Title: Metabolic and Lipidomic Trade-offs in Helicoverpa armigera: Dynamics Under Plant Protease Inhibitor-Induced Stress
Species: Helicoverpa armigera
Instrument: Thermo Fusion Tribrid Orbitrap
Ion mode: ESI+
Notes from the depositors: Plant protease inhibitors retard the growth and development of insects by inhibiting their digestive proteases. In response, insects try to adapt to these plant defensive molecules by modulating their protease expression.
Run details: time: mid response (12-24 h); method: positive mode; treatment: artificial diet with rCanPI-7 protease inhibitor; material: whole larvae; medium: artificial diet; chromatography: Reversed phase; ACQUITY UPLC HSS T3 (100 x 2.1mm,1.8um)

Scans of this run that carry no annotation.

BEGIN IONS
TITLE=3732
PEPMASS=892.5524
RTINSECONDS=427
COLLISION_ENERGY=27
745.391 4
541.278 5
259.168 14
219.100 100
163.038 17
END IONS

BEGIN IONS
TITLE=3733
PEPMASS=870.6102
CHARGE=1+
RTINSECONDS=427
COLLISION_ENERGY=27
311.292 100
184.072 6
133.085 5
89.059 5
END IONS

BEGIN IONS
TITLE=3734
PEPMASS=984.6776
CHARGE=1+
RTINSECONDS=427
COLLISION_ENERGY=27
801.540 16
406.274 5
406.242 5
406.207 4
259.168 11
255.230 100
227.199 90
199.168 94
171.137 86
155.069 4
END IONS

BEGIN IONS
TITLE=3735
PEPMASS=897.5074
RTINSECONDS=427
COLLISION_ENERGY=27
897.507 100
750.416 1
694.356 1
619.320 3
597.338 1
582.232 1
581.227 2
545.300 1
489.236 1
488.233 2
473.240 1
434.176 1
433.174 3
432.171 2
416.177 1
227.199 3
199.168 3
148.862 1
148.846 3
148.837 2
148.829 1
148.821 1
END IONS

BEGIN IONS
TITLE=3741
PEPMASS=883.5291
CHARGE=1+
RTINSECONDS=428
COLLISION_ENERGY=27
883.527 100
846.944 1
783.352 1
723.771 1
521.712 1
406.429 1
406.399 1
406.364 1
406.322 1
406.267 1
309.226 1
239.752 1
195.896 1
164.079 1
87.881 1
END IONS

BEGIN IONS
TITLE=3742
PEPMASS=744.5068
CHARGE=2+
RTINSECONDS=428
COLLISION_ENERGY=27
744.500 22
603.531 5
312.296 8
311.292 9
283.261 14
255.230 8
228.203 6
227.199 100
199.168 8
184.072 10
177.111 6
173.499 14
171.137 11
133.085 14
89.059 15
END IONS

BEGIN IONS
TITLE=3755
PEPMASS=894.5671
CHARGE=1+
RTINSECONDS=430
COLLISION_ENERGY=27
747.406 17
691.344 23
635.281 31
599.355 12
597.230 27
579.219 61
543.292 39
527.297 23
487.230 52
471.235 26
433.184 7
431.167 100
415.173 47
323.183 7
267.121 13
221.116 14
220.104 5
219.173 6
219.100 7
165.054 13
END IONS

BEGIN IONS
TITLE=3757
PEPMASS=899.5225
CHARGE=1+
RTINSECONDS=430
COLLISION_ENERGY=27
899.522 100
621.337 1
99.949 1
99.945 3
END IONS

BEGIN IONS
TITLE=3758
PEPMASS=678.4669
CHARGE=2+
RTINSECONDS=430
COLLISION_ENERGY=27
255.230 5
228.202 5
227.199 100
199.168 6
133.085 11
89.059 8
END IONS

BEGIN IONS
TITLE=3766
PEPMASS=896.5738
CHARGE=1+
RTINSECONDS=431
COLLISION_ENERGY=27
749.412 5
693.350 4
637.286 5
581.226 8
580.221 10
545.298 5
544.296 6
489.236 7
488.232 7
433.175 7
432.171 16
431.167 10
416.175 11
415.173 5
227.199 100
221.116 5
199.168 84
END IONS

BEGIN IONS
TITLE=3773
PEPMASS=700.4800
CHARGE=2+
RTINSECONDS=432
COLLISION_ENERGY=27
283.261 4
255.230 7
228.202 4
227.199 100
199.168 7
133.085 12
89.059 9
END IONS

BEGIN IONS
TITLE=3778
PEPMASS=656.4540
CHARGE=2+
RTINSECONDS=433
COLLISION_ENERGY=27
656.450 7
255.230 4
228.203 6
227.199 100
199.168 4
173.503 5
133.085 11
89.059 7
END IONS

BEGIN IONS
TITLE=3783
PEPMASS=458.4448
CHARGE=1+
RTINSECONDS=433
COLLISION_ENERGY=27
458.445 100
402.226 1
285.268 16
284.265 18
283.261 7
257.237 1
256.234 2
255.230 1
230.237 1
229.234 3
228.231 1
219.213 1
202.206 8
201.203 22
200.200 17
END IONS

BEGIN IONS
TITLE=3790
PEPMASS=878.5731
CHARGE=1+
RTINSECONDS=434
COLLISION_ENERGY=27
843.537 8
787.471 15
731.411 31
675.348 30
619.287 24
583.359 16
581.233 11
563.224 38
527.297 81
471.235 69
415.172 100
323.183 5
219.173 9
163.111 4
END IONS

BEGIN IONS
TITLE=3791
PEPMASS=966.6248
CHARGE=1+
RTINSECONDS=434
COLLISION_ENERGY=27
259.168 100
203.106 5
END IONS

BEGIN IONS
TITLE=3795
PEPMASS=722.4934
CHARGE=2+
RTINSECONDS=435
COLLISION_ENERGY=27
287.147 4
283.261 18
255.230 8
243.121 5
228.202 6
227.199 100
199.168 6
177.111 5
173.503 20
173.494 6
171.137 14
133.085 14
89.059 16
END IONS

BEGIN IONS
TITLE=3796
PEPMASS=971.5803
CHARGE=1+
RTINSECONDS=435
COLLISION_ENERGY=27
971.580 100
909.763 3
719.405 2
572.274 2
406.449 2
406.380 3
260.170 2
259.168 3
235.242 2
157.881 2
107.955 3
107.952 4
97.915 2
END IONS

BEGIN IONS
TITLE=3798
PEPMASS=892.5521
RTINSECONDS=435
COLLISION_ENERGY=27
259.168 15
219.100 100
163.038 21
END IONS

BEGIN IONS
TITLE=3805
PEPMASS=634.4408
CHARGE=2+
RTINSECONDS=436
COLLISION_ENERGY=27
228.202 5
227.199 100
173.498 4
133.085 8
89.059 8
END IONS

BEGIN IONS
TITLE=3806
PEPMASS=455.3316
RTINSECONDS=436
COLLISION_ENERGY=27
455.331 100
447.219 1
405.897 1
405.867 1
405.156 1
150.925 1
133.085 1
100.127 1
97.911 1
89.059 1
END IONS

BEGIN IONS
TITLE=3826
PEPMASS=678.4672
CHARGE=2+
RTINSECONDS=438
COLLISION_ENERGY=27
532.442 4
283.262 6
255.230 8
243.121 4
228.203 5
227.199 100
199.168 7
177.111 4
173.497 9
171.137 6
147.075 4
134.104 4
133.100 10
133.085 11
129.065 4
89.059 10
END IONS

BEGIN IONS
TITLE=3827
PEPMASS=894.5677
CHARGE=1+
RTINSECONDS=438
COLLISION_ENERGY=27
747.405 18
691.342 28
635.282 33
599.356 12
597.228 26
583.362 9
579.219 75
543.292 48
527.297 26
487.229 44
478.422 8
471.234 29
431.167 100
415.172 49
408.075 7
323.185 8
267.122 15
221.116 24
220.104 6
219.174 8
219.101 14
165.054 18
END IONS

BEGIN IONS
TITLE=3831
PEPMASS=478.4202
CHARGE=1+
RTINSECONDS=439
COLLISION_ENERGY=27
478.420 100
337.273 4
228.230 7
200.200 90
END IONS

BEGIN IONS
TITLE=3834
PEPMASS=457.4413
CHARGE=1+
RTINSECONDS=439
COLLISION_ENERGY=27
457.441 100
284.265 27
283.261 15
256.234 2
255.230 1
229.234 2
228.231 2
218.210 1
201.203 21
200.200 29
END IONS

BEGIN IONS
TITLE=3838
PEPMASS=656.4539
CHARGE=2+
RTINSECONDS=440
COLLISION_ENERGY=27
255.230 7
228.203 6
227.199 100
199.168 7
173.500 7
133.085 11
95.085 4
89.059 11
END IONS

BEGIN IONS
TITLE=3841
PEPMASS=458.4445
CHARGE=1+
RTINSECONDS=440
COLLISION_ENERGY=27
458.445 100
285.268 19
284.265 18
283.261 6
257.236 1
256.234 2
229.235 1
228.230 1
219.214 1
202.206 8
201.203 22
200.200 19
88.075 1
END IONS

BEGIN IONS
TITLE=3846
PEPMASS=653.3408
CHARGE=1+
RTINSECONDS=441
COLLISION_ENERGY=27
653.341 100
505.252 1
489.257 1
261.219 1
226.950 1
147.075 1
130.049 1
129.065 1
END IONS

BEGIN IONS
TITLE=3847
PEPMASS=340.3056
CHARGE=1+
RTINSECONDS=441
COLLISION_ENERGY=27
340.306 100
230.197 11
216.181 11
174.135 14
164.150 13
162.135 11
161.132 13
160.119 16
159.116 14
147.116 19
135.116 18
124.119 12
123.116 14
121.101 16
119.085 11
110.104 18
109.101 25
107.085 18
97.101 14
95.085 22
93.069 11
81.069 19
END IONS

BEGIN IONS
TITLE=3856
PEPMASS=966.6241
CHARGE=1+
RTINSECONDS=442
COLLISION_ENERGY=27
259.167 100
203.105 5
END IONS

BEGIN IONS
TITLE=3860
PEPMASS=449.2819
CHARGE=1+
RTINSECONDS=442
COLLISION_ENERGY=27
381.295 100
329.240 4
90.976 43
END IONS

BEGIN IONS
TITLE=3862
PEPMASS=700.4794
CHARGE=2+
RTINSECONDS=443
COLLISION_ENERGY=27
1393.422 4
312.296 7
311.293 7
283.261 19
255.230 8
228.202 6
227.199 100
199.168 7
184.072 5
173.506 10
173.497 30
171.137 17
133.085 15
95.085 5
89.059 12
END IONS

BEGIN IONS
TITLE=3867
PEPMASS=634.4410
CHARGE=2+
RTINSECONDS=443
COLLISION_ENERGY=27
255.230 8
228.202 6
227.199 100
199.168 6
173.501 5
133.100 4
133.085 12
89.059 8
END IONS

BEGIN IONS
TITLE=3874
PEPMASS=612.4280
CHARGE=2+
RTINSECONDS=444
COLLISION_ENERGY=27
612.422 6
577.476 7
279.230 9
255.230 6
228.203 5
227.199 100
199.168 5
133.085 8
109.101 4
95.085 5
89.059 8
END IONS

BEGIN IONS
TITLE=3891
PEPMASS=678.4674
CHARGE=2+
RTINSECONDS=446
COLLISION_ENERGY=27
336.186 7
335.183 5
287.148 6
283.261 18
255.231 8
228.203 6
227.199 100
184.072 6
177.111 6
173.504 13
173.495 8
171.137 16
171.100 5
153.090 7
148.083 5
147.080 13
134.104 16
133.101 39
133.085 14
129.065 6
109.101 5
89.059 13
END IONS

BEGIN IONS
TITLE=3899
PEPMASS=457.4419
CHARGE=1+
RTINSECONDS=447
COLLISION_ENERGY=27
457.441 100
284.265 26
283.261 14
256.234 3
255.230 2
229.234 3
228.231 3
218.210 1
201.203 20
200.200 28
85.028 1
END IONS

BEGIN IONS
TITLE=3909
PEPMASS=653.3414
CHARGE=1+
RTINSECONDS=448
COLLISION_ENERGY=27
653.341 100
406.693 1
406.663 1
373.191 1
267.099 1
226.950 1
219.852 1
203.792 1
198.988 1
197.240 1
191.884 1
172.033 1
129.065 2
END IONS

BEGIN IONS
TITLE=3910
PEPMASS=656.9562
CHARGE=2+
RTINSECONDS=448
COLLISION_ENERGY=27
283.262 11
255.230 8
243.121 6
228.202 12
227.199 100
199.168 9
173.504 10
171.137 11
133.085 15
89.059 10
END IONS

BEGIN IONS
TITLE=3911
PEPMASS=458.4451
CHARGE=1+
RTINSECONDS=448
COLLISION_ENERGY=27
458.445 100
402.224 2
285.268 16
284.265 20
283.262 5
257.236 2
256.234 2
230.237 2
229.234 2
228.231 2
218.209 1
202.206 7
201.203 23
200.200 18
200.043 1
192.229 1
177.938 1
148.850 2
148.840 2
148.828 2
143.899 1
85.028 2
END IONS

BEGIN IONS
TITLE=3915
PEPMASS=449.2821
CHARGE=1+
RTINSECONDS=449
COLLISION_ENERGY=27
381.295 100
90.976 44
END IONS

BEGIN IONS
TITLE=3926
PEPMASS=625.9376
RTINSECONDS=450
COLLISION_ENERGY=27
255.229 4
228.202 17
227.199 100
199.168 5
133.085 4
95.085 5
89.059 5
END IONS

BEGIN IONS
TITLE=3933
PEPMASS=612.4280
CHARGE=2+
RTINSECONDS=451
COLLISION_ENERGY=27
612.431 10
577.476 8
312.296 6
283.262 5
280.233 4
279.230 14
255.230 9
228.202 7
227.199 100
199.168 7
173.502 21
171.137 5
133.085 13
111.044 5
109.100 5
95.085 6
89.059 11
END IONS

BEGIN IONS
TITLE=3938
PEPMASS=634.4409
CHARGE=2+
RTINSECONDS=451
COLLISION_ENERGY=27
287.147 5
283.262 13
255.230 5
228.203 5
227.199 100
226.950 17
199.168 7
177.111 5
173.507 5
173.498 22
171.137 13
133.100 6
133.085 11
109.100 5
89.059 13
END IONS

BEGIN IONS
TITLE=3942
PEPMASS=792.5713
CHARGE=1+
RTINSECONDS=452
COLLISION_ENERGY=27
184.072 100
END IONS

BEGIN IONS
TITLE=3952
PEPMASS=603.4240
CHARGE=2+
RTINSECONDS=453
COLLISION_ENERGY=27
228.202 5
227.199 100
END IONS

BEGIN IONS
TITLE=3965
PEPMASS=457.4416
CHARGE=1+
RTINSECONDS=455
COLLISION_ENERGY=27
457.441 100
284.265 26
283.261 16
256.233 3
255.230 3
229.234 3
228.231 4
218.210 1
201.203 21
200.200 28
85.028 2
END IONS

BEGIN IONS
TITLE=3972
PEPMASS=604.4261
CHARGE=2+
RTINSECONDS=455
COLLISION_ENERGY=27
255.230 6
228.202 35
227.199 100
199.168 4
133.085 4
89.059 4
END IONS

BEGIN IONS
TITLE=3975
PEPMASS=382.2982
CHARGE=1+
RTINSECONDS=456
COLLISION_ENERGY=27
382.299 100
222.962 12
148.865 21
148.856 28
148.846 36
148.836 24
148.817 14
144.874 13
140.152 11
116.070 17
113.021 16
END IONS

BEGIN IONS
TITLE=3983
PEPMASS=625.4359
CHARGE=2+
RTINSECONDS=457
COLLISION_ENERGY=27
280.233 5
279.230 5
255.230 9
228.202 6
227.199 100
199.168 6
173.503 6
133.085 6
END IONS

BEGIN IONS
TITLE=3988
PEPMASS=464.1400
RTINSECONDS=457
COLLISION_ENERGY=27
431.084 22
361.023 100
360.026 20
359.026 21
343.013 20
225.041 5
169.051 4
167.054 8
149.044 9
91.057 12
END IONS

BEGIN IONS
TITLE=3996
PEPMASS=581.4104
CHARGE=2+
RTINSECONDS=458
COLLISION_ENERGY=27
228.202 5
227.199 100
END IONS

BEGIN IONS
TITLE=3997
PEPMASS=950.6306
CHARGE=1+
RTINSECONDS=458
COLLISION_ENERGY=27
259.167 100
END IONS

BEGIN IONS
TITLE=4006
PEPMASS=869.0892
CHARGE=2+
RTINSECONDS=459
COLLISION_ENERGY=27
1633.580 7
1622.197 7
1298.941 6
1023.376 7
849.708 7
407.751 8
407.718 5
283.261 10
256.234 12
255.230 97
228.202 10
227.199 100
222.394 6
199.168 7
173.503 29
133.085 32
117.757 6
114.921 6
89.059 32
87.043 7
86.576 6
84.614 7
END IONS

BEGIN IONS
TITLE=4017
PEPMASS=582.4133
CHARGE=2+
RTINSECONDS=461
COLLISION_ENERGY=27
255.230 6
228.202 38
227.199 100
199.168 6
END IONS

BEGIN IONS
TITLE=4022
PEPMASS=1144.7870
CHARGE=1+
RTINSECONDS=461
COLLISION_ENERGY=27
255.230 5
227.199 100
199.168 6
END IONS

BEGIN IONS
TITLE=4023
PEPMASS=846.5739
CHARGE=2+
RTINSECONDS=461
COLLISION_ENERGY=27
775.585 4
699.155 4
316.958 4
283.262 4
255.230 85
229.201 5
227.199 100
199.168 8
188.440 4
187.661 4
184.072 6
173.502 12
148.860 4
148.850 10
148.839 7
148.830 5
144.218 4
133.085 20
89.059 17
END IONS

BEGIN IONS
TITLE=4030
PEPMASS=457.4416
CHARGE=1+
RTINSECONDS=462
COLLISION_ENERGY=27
457.441 100
284.265 24
283.261 14
256.234 2
255.230 2
229.234 3
228.230 3
201.203 20
200.200 29
85.028 2
END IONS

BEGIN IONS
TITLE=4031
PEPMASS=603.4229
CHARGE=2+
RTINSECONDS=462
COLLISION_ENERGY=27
255.230 7
228.203 5
227.199 100
199.168 8
133.085 5
END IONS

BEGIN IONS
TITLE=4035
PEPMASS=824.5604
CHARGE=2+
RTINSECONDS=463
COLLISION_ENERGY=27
256.234 7
255.230 100
228.202 6
227.199 92
173.504 10
133.085 19
89.059 17
87.044 5
END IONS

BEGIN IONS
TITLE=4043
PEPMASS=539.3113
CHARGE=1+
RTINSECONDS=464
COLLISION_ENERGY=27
142.938 100
END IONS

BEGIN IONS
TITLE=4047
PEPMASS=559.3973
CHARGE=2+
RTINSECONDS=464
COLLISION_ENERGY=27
228.202 5
227.199 100
END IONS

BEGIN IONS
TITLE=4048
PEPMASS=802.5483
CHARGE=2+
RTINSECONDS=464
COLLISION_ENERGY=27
256.234 5
255.230 97
227.199 100
177.111 4
173.497 9
133.085 20
89.059 15
87.044 5
END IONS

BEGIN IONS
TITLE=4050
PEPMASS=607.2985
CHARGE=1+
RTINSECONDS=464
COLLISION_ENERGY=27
164.919 100
142.938 16
END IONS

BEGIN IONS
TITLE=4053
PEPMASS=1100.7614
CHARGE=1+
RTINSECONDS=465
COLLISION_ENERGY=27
227.199 100
END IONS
